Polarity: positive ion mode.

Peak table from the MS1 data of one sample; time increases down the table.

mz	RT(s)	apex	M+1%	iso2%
278.230	667	4.2e1	-	-
287.639	667	2.0e1	-	-
452.251	668	5.9e1	-	-
633.207	669	5.1e1	-	-
111.522	669	2.4e1	-	-
561.280	670	5.4e1	-	-
100.512	670	3.1e1	-	-
521.800	670	1.9e1	-	-
574.255	670	8.1e0	-	-
287.635	670	2.0e1	-	-
453.256	670	1.4e1	-	-
337.282	671	5.5e1	26	-
596.318	671	4.3e1	-	-
632.210	671	3.0e1	-	-
101.012	671	8.1e0	-	-
542.327	671	3.0e1	-	-
102.095	671	1.3e1	-	-
165.988	671	1.3e1	-	-
184.993	672	1.4e1	-	-
515.331	672	1.8e1	-	-
243.212	672	1.1e1	-	-
354.285	673	5.8e1	-	-
111.523	673	2.4e1	-	-
184.078	673	1.1e1	-	-
532.355	673	5.4e1	-	-
240.110	673	1.6e1	-	-
406.192	673	1.1e1	-	-
1036.607	673	1.0e1	-	-
100.016	673	8.9e0	-	-
539.313	674	1.2e1	-	-
275.208	674	9.1e0	-	-
482.331	674	3.0e1	-	-
544.315	674	1.1e1	-	-
440.284	675	1.2e1	-	-
610.267	675	8.3e0	-	-
243.888	675	8.1e0	-	-
334.260	675	4.9e1	-	-
261.229	675	4.6e1	-	-
701.377	675	3.1e1	-	-
1051.619	675	1.4e1	-	-
697.432	675	1.2e1	-	-
632.196	676	3.3e1	-	-
569.254	676	2.0e1	-	-
571.262	676	1.3e1	-	-
532.351	676	4.6e1	-	-
115.968	676	2.2e1	-	-
702.407	676	1.2e1	-	-
291.205	676	1.0e1	-	-
524.296	677	2.8e1	-	-
558.182	677	2.8e1	-	-
506.272	677	2.2e1	-	-
696.418	677	1.8e1	-	-
561.406	677	1.8e1	-	-
1051.652	678	2.5e1	-	-
511.264	678	1.3e1	-	-
505.258	678	5.9e1	-	-
547.377	678	2.9e1	-	-
115.972	678	2.1e1	-	-
1011.529	678	1.9e1	-	-
955.607	679	1.9e1	-	-
460.291	679	4.1e1	-	-
984.552	679	2.6e1	-	-
259.212	679	2.1e1	-	-
338.285	679	2.1e1	-	-
143.967	679	1.9e1	-	-
488.252	680	5.9e1	-	-
507.286	680	4.6e1	-	-
410.206	680	1.7e1	-	-
497.314	680	5.9e1	-	-
392.187	680	1.4e1	-	-
527.257	681	2.8e1	-	-
336.271	681	4.9e1	-	-
992.626	681	2.3e1	-	-
634.206	681	2.0e1	-	-
507.279	682	4.6e1	-	-
489.267	682	3.2e1	-	-
1056.597	682	2.3e1	-	-
955.591	682	2.1e1	-	-
548.309	682	2.0e1	-	-
983.539	682	1.6e1	-	-
289.638	682	1.5e1	-	-
291.204	682	9.1e0	-	-
635.215	683	5.6e1	-	-
997.644	683	3.5e1	-	-
139.993	683	2.9e1	-	-
100.017	683	8.1e0	-	-
412.221	683	4.7e1	-	-
293.209	683	9.1e0	-	-
336.277	684	4.8e1	-	-
542.335	684	4.8e1	-	-
637.206	684	2.6e1	-	-
184.991	684	2.1e1	-	-
201.011	684	1.3e1	-	-
278.635	684	1.1e1	-	-
1039.673	684	2.6e1	-	-
998.631	684	2.0e1	65	-
115.968	684	1.7e1	-	-
548.816	684	1.1e1	-	-
113.022	685	1.6e1	-	-
1152.546	685	1.2e1	-	-
636.213	685	1.9e1	-	-
562.292	686	2.3e1	-	-
482.338	686	2.2e1	-	-
287.134	686	1.7e1	-	-
632.204	686	3.3e1	-	-
406.184	686	1.8e1	-	-
128.959	686	1.7e1	-	-
130.974	686	1.5e1	-	-
288.137	686	1.5e1	-	-
1149.510	686	1.2e1	-	-
633.215	687	4.5e1	-	-
545.799	687	3.4e1	-	-
1056.618	687	2.9e1	-	-
471.263	687	2.1e1	-	-
142.990	687	8.1e0	-	-
498.320	687	2.9e1	-	-
546.799	687	2.2e1	-	-
622.273	687	1.7e1	-	-
102.093	687	1.4e1	-	-
505.255	688	3.5e1	-	-
581.299	688	2.6e1	-	-
309.045	689	1.6e1	-	-
984.558	689	1.4e1	-	-
286.631	689	1.2e1	-	-
992.620	689	4.5e1	-	-
355.291	689	2.8e1	-	-
571.242	689	2.7e1	-	-
201.014	689	1.3e1	-	-
982.540	690	1.5e1	-	-
701.391	690	1.3e1	-	-
515.325	690	3.2e1	-	-
653.224	690	9.1e0	-	-
561.178	690	8.9e0	-	-
100.015	690	8.1e0	-	-
617.257	691	1.2e1	-	-
598.314	691	2.1e1	-	-
262.235	691	2.1e1	-	-
278.628	691	1.1e1	-	-
561.392	692	3.4e1	-	-
338.290	692	2.8e1	-	-
338.279	692	3.5e1	-	-
311.029	692	1.4e1	-	-
259.213	693	1.6e1	-	-
574.277	693	1.0e1	-	-
110.022	693	2.5e1	-	-
182.986	693	2.2e1	-	-
158.967	694	2.4e1	-	-
139.990	694	2.2e1	-	-
143.964	695	2.7e1	-	-
598.321	695	1.8e1	-	-
575.275	695	9.3e0	-	-
158.969	696	3.5e1	-	-
539.315	696	1.8e1	-	-
500.280	696	1.1e1	-	-
558.186	696	1.1e1	-	-
100.514	696	2.7e1	-	-
111.526	696	2.0e1	-	-
469.247	697	5.1e1	-	-
115.969	697	2.1e1	-	-
141.001	697	1.5e1	-	-
637.192	698	1.2e1	-	-
100.014	698	1.1e1	-	-
609.234	698	8.1e0	-	-
460.286	698	1.7e1	-	-
165.991	698	9.1e0	-	-
158.011	698	9.1e0	-	-
480.315	699	4.0e1	-	-
507.279	699	4.6e1	-	-
110.020	699	2.6e1	-	-
523.294	700	5.2e1	-	-
184.991	701	2.8e1	-	-
101.074	701	1.2e1	-	-
581.291	701	1.1e1	-	-
455.298	701	9.1e0	-	-
597.307	702	5.0e1	-	-
489.272	702	5.0e1	-	-
309.225	702	1.4e1	-	-
635.217	702	2.3e1	-	-
504.278	702	8.8e0	-	-
113.016	703	1.7e1	-	-
465.268	703	9.1e0	-	-
571.256	703	1.2e1	-	-
313.283	703	1.1e1	-	-
471.172	703	1.0e1	-	-
633.210	704	1.9e1	-	-
144.986	704	1.0e1	-	-
224.002	704	8.1e0	-	-
454.308	704	2.7e1	-	-
338.282	704	1.8e1	-	-
407.195	704	1.1e1	-	-
497.328	705	5.7e1	-	-
515.331	705	1.8e1	-	-
201.018	706	1.3e1	-	-
243.217	707	1.4e1	-	-
455.223	707	1.2e1	-	-
650.222	707	9.1e0	-	-
262.240	708	1.0e1	-	-
579.307	708	2.8e1	-	-
128.957	708	1.6e1	-	-
271.071	708	1.0e1	-	-
